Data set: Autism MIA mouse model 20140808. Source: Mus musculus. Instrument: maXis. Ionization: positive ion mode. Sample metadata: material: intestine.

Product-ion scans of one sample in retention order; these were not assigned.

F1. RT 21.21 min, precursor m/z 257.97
69.93	40
84.48	28
112.67	29
117.06	28
137.10	43
158.93	41
168.06	34
170.04	37
176.93	29
188.02	28
194.57	44
194.95	27
198.89	40
198.92	66
205.91	27
212.93	32
217.94	31
218.12	30
218.94	39
219.95	28
234.95	100
235.94	36
236.96	44
241.95	30
250.94	30
252.95	45
256.28	34
257.96	54

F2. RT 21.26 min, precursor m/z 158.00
88.96	36
89.95	22
103.05	22
106.97	64
106.99	27
108.10	22
115.97	30
116.47	26
116.97	16
116.99	34
117.65	9
117.83	18
119.95	35
120.95	19
124.97	96
125.00	16
125.98	40
126.65	7
133.68	17
133.98	52
134.47	29
134.94	21
142.99	100
143.98	8
144.31	13
144.99	23
145.48	22
158.00	35

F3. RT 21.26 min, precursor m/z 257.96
62.52	42
111.07	35
133.38	34
153.94	31
158.93	45
170.97	37
171.36	43
179.00	32
182.99	43
194.19	31
194.96	30
196.93	36
198.93	35
204.95	43
212.92	33
216.93	35
218.94	48
219.84	34
223.02	34
223.96	33
228.12	42
230.93	41
234.95	100
235.47	36
236.95	30
254.94	41
257.97	45
258.24	68

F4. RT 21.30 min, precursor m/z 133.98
77.43	25
78.13	35
85.58	33
91.31	25
97.98	28
100.35	23
100.40	6
101.75	6
106.07	20
106.96	57
110.49	26
113.70	14
113.96	25
115.96	27
116.93	36
118.97	14
121.99	27
122.96	8
124.97	100
125.02	7
126.48	6
133.98	84

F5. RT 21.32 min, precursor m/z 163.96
88.96	38
101.03	42
105.60	32
106.96	49
107.53	46
110.04	43
116.97	42
119.05	35
121.55	41
124.54	36
124.98	31
128.05	41
128.55	39
130.56	42
131.05	40
133.60	37
133.98	63
134.98	34
137.06	31
138.05	33
139.56	84
140.07	37
141.82	41
142.98	63
148.52	33
148.57	100
149.07	40
163.97	43

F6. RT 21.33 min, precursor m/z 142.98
50.59	13
66.90	4
91.94	26
103.95	16
106.96	26
116.95	24
121.96	27
123.48	28
124.98	100
126.98	29
131.96	23
133.98	47
140.95	27
142.96	26
142.99	34

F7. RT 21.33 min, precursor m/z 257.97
62.04	27
104.46	39
124.97	31
158.98	33
160.92	28
169.41	24
173.02	31
192.44	27
198.91	40
198.92	28
198.93	53
199.43	27
204.85	25
209.96	31
212.45	31
214.07	33
214.92	24
216.94	100
228.60	28
230.93	29
234.95	29
236.96	28
243.42	32
248.94	35
249.26	28
252.94	25
252.99	27
257.96	24

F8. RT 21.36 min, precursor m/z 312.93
206.88	34
212.09	29
252.39	56
258.89	56
259.89	31
260.91	39
261.18	43
267.92	43
272.07	81
272.94	36
273.93	38
276.91	61
277.90	33
278.93	39
284.93	38
285.10	40
291.41	56
293.95	53
294.92	100
295.20	42
296.92	79
299.14	40
299.91	31
302.99	31
306.90	38
308.89	46
310.19	31
312.93	61

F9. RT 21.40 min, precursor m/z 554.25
210.13	20
355.11	25
365.15	26
370.25	33
370.90	27
386.91	24
418.35	24
427.25	22
428.83	35
429.26	42
437.18	45
438.34	29
445.05	30
450.32	36
455.36	23
487.18	37
488.55	27
491.26	30
512.96	32
517.10	35
518.22	31
520.23	32
529.30	31
536.23	22
537.24	25
551.27	25
554.13	32
554.25	100

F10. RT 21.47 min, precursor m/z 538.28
75.02	23
148.00	100
149.00	21
346.38	24
391.87	25
395.26	21
407.03	21
413.26	32
414.80	25
438.82	27
449.85	28
449.89	22
451.48	44
464.27	21
464.87	21
481.62	30
485.24	21
498.49	34
502.27	35
504.52	22
507.50	52
519.01	21
520.25	44
520.30	33
521.27	43
525.49	21
534.48	22
538.27	85

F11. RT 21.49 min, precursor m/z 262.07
50.31	16
57.66	20
71.60	20
114.06	17
114.07	20
120.46	17
127.92	20
133.98	20
160.07	19
165.97	15
170.08	100
171.09	18
174.06	33
175.35	21
196.08	17
196.92	18
202.05	30
203.94	19
216.07	74
219.93	17
227.93	18
235.95	15
237.94	16
239.93	17
241.11	17
244.94	37
259.10	20
262.08	59

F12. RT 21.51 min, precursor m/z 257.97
90.91	48
107.06	36
108.01	35
126.82	39
151.52	46
154.96	38
162.98	47
163.15	37
177.96	41
198.93	45
207.10	36
208.93	40
214.91	43
216.92	37
216.95	31
216.96	73
219.74	32
225.10	34
226.67	42
227.43	47
232.89	32
232.93	32
234.95	100
236.94	37
236.96	36
250.94	77
252.95	71
257.98	33

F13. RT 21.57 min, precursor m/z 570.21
103.68	31
232.93	37
256.15	42
282.12	46
286.08	31
299.14	100
299.18	38
300.14	31
320.14	34
327.11	44
396.33	45
410.88	32
423.08	45
428.87	35
429.87	30
461.46	31
484.31	43
513.24	31
518.20	51
533.66	40
535.24	36
536.35	37
543.41	34
546.27	36
553.30	32
554.24	41
555.27	34
570.20	35

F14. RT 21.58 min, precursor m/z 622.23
207.14	42
312.24	24
356.82	26
411.82	29
419.93	29
482.64	35
512.53	37
516.81	22
531.97	48
548.96	36
551.52	22
554.87	33
557.20	20
563.73	22
576.30	21
584.05	25
589.23	27
592.06	31
594.24	33
594.31	27
596.21	19
599.00	28
599.26	22
614.24	24
619.22	27
622.24	100
622.28	29
622.40	21

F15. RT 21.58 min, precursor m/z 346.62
141.02	33
163.97	32
224.04	41
266.19	40
269.13	44
269.63	34
273.58	37
280.64	41
286.64	100
287.13	34
291.91	40
295.61	37
295.65	42
299.12	49
302.56	34
307.07	37
316.63	49
318.04	35
318.12	34
320.88	36
324.27	42
324.43	39
325.64	41
329.55	41
331.10	38
334.62	37
338.90	40
346.62	38

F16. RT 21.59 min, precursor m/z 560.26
312.02	17
313.60	15
355.90	15
357.21	16
401.09	14
417.29	16
419.34	20
425.23	18
451.55	17
455.33	14
472.46	15
486.82	15
488.44	18
496.29	14
496.83	18
498.49	15
505.77	14
510.20	15
511.27	17
525.25	16
531.11	17
539.12	15
540.24	16
541.04	15
541.22	16
550.82	17
557.35	14
560.26	100

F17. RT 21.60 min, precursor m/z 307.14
103.05	39
122.64	44
206.44	52
208.07	40
209.14	40
219.01	42
233.59	50
243.90	43
249.91	58
251.91	50
256.59	40
258.95	41
263.91	41
268.63	61
269.12	52
274.92	43
276.94	45
277.63	100
278.87	50
286.63	50
286.93	46
287.88	40
290.15	44
290.90	42
295.65	55
301.92	55
302.39	59
307.27	40

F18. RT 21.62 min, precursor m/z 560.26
209.68	12
233.06	12
234.16	11
236.74	12
294.39	12
298.51	13
324.82	14
371.17	13
402.78	12
421.34	11
450.34	14
452.93	17
462.01	15
475.72	11
476.91	16
485.38	15
504.80	11
515.29	16
516.98	11
521.24	13
524.16	11
533.24	12
533.29	13
554.24	16
558.27	11
558.76	13
560.26	100
560.39	13

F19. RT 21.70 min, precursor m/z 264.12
67.37	38
95.08	34
107.09	36
113.00	37
116.93	30
132.07	29
141.06	45
150.00	29
170.08	100
171.08	34
174.07	62
180.85	32
184.03	37
184.97	32
193.95	29
195.93	39
198.93	31
210.95	54
214.93	41
217.08	47
226.92	38
230.93	33
234.95	40
237.42	32
241.11	32
243.49	38
256.04	39
262.08	52

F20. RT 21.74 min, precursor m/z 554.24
126.73	43
191.15	39
213.17	41
215.18	34
217.11	53
220.47	39
281.22	38
281.57	38
325.25	40
333.07	41
381.33	35
394.12	33
397.32	33
409.10	43
431.73	47
452.98	37
494.94	35
502.33	43
504.96	41
515.30	39
517.79	54
520.15	43
521.38	38
522.78	43
536.24	43
537.23	52
538.35	86
554.24	100

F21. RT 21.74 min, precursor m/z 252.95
54.04	12
133.09	11
136.99	11
138.07	15
138.96	13
140.92	11
146.92	12
155.91	12
156.99	13
161.05	11
161.09	12
174.98	12
175.42	10
182.95	13
185.90	14
198.93	19
200.96	11
203.92	10
209.94	11
214.92	14
216.94	36
223.93	12
230.93	12
234.95	100
235.96	17
236.95	15
251.09	11
252.96	15

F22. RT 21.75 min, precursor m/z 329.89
120.02	35
145.07	40
161.14	39
201.95	37
208.05	38
214.06	34
226.96	40
231.89	37
234.94	41
245.89	41
248.95	33
251.68	41
258.94	34
259.60	36
262.92	48
263.90	34
268.62	37
269.12	34
272.89	47
275.70	38
281.91	47
292.24	35
296.93	40
306.91	39
306.94	41
308.91	100
314.31	52
316.13	36

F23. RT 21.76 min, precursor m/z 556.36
122.02	30
134.03	32
247.08	28
253.20	32
263.97	32
267.21	38
273.30	34
287.24	33
307.24	29
355.07	31
357.02	28
357.09	33
370.82	36
380.37	29
381.31	29
382.34	31
398.84	37
466.32	33
468.78	30
510.11	32
518.23	32
520.35	51
536.23	43
538.33	36
538.36	43
554.25	65
556.24	48
556.37	100

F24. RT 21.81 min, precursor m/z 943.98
195.56	67
252.27	5
731.86	30
748.65	28
755.26	47
762.64	10
762.89	12
782.66	15
817.12	23
839.52	14
849.71	29
853.13	34
853.17	15
857.56	22
864.99	24
865.62	28
878.82	33
940.15	24
944.00	100
944.17	31

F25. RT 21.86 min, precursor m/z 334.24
70.69	15
135.56	17
161.09	15
171.37	17
203.15	17
206.47	16
214.17	16
219.17	100
220.18	26
233.90	16
250.48	16
266.40	18
269.92	18
276.01	15
276.93	18
286.93	20
290.04	21
291.40	19
292.63	22
293.15	16
294.93	17
297.90	17
308.93	15
317.97	17
318.45	21
320.22	19
325.03	16
334.42	15

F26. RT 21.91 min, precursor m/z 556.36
45.59	40
147.12	42
224.15	36
241.19	38
244.37	37
252.61	42
253.20	36
270.23	45
271.22	42
283.24	39
294.33	37
335.87	56
363.29	39
381.31	81
386.96	36
426.37	37
450.83	36
453.80	36
458.79	47
484.33	52
491.83	47
503.33	36
520.34	66
538.35	60
549.04	37
554.34	77
556.31	52
556.37	100

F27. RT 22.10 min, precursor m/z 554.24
80.05	10
144.86	10
170.11	10
187.14	9
227.18	9
232.18	11
239.17	13
251.19	9
252.19	9
253.19	24
357.27	9
363.29	15
374.66	10
381.32	10
382.33	10
401.35	11
413.48	11
417.09	11
427.12	11
457.30	11
472.33	11
518.23	26
520.23	10
520.27	12
536.23	31
537.22	9
540.48	9
554.24	100

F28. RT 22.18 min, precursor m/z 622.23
126.04	66
281.11	30
328.65	46
409.69	46
430.84	33
464.87	30
473.54	46
498.79	39
506.87	49
516.79	34
536.25	39
554.22	42
558.26	47
558.85	33
559.23	44
560.26	34
561.24	33
571.29	47
576.24	34
581.03	43
584.50	30
587.33	33
588.79	37
602.20	39
606.71	53
622.02	48
622.22	76
622.26	100

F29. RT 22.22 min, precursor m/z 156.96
67.71	12
88.95	48
97.96	38
106.96	18
107.00	27
107.96	20
110.97	14
111.95	18
115.97	32
116.94	18
116.97	32
119.83	13
124.97	56
125.47	15
125.97	22
126.01	22
131.20	28
133.98	100
134.48	18
134.94	20
134.98	16
135.98	21
142.98	39
145.49	15
145.98	19
154.90	15
156.97	15
157.11	20

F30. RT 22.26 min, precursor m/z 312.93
126.03	47
178.87	31
206.01	40
212.44	33
227.50	33
232.93	39
235.92	39
240.59	29
242.50	41
248.91	32
251.91	33
254.60	36
258.89	32
261.63	31
269.64	39
276.92	52
280.90	29
281.06	38
281.09	34
288.14	33
290.91	34
292.62	33
294.85	40
294.92	100
295.92	38
302.63	42
307.90	37
312.93	33
